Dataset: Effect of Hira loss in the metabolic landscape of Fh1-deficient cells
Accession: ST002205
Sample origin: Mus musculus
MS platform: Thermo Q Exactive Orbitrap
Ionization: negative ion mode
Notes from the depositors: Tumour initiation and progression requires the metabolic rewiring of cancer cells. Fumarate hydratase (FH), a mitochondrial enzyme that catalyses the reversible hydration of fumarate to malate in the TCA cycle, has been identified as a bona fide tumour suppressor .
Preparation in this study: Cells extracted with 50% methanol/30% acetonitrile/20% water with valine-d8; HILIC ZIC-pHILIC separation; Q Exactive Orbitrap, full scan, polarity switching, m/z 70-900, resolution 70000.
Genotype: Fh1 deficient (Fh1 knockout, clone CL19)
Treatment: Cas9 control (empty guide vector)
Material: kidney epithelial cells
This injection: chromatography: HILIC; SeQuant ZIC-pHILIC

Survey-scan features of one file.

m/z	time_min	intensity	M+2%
93.035	7.99	1.0e6	-
172.958	8.08	1.4e6	-
93.035	8.08	9.9e5	-
94.981	8.14	3.0e6	-
101.061	8.16	2.3e6	-
91.022	8.16	1.9e6	-
166.055	8.20	1.5e7	5
245.044	8.30	1.6e7	2
113.025	8.41	1.3e6	-
359.120	8.41	1.0e6	-
179.056	8.43	3.0e6	-
349.162	8.43	1.9e6	-
119.035	8.47	1.0e6	-
215.033	8.53	1.3e7	33
101.061	8.53	2.3e6	-
140.072	8.55	2.7e6	-
139.007	8.57	4.6e6	-
72.009	8.59	1.1e6	-
369.122	8.61	2.1e6	-
258.983	8.61	1.1e6	-
118.051	8.66	7.2e7	1
306.101	8.66	3.5e6	-
72.009	8.66	1.4e6	-
113.025	8.66	1.2e6	-
329.140	8.66	1.0e6	-
298.115	8.68	5.0e7	2
170.997	8.68	3.6e6	-
361.008	8.68	1.2e6	-
305.105	8.68	1.0e6	-
367.106	8.70	1.5e7	3
366.110	8.70	3.8e6	-
242.052	8.70	1.9e6	-
171.007	8.70	1.6e6	-
131.046	8.70	1.3e6	-
215.057	8.70	1.1e6	-
260.981	8.70	1.1e6	-
195.051	8.76	5.4e6	2
113.025	8.78	1.3e6	-
547.170	8.78	1.3e6	-
89.024	8.80	3.0e6	-
171.007	8.80	2.3e6	-
101.024	8.86	1.0e6	-
126.003	8.88	4.5e6	-
101.061	8.88	2.4e6	-
157.124	8.88	2.2e6	-
93.035	8.88	1.1e6	-
304.071	8.89	4.8e6	-
161.046	8.95	6.4e6	-
88.040	8.95	1.3e6	-
80.965	8.97	2.8e6	-
125.007	8.97	1.3e6	-
121.030	8.97	1.1e6	-
85.029	8.97	1.1e6	-
124.008	8.99	1.7e8	4
249.023	8.99	6.7e6	8
335.096	8.99	1.9e6	-
101.061	9.01	2.3e6	-
130.051	9.01	1.4e6	-
93.035	9.01	1.1e6	-
165.020	9.03	1.1e6	-
215.033	9.05	1.1e7	35
381.111	9.05	3.5e6	-
305.046	9.05	1.4e6	-
124.003	9.05	1.1e6	-
140.072	9.07	3.3e6	-
88.040	9.11	1.4e7	-
94.981	9.11	3.2e6	-
130.062	9.11	2.7e6	-
154.062	9.12	2.4e6	-
118.051	9.14	5.8e6	-
387.166	9.14	1.5e6	-
101.061	9.16	2.2e6	-
91.022	9.16	1.9e6	-
226.049	9.16	1.4e6	5
242.080	9.16	1.0e6	-
318.097	9.18	3.6e7	2
171.007	9.18	3.2e7	1
197.022	9.18	4.0e6	-
299.102	9.18	2.0e6	-
302.102	9.18	1.3e6	-
239.141	9.18	1.0e6	-
256.096	9.20	4.9e6	2
93.035	9.22	1.2e6	-
169.099	9.26	1.7e6	-
154.062	9.28	1.7e7	-
115.077	9.34	2.5e6	-
157.124	9.39	2.0e6	-
94.981	9.41	4.3e6	-
108.013	9.41	3.2e6	5
281.978	9.43	4.2e6	-
170.997	9.47	3.2e6	-
101.061	9.51	2.2e6	-
172.958	9.55	2.0e6	-
101.061	9.57	2.3e6	-
319.028	9.63	4.4e6	-
145.055	9.67	1.1e6	-
313.114	9.72	4.2e6	-
145.070	9.72	9.9e5	-
356.151	9.74	4.3e6	5
145.062	9.76	3.6e8	1
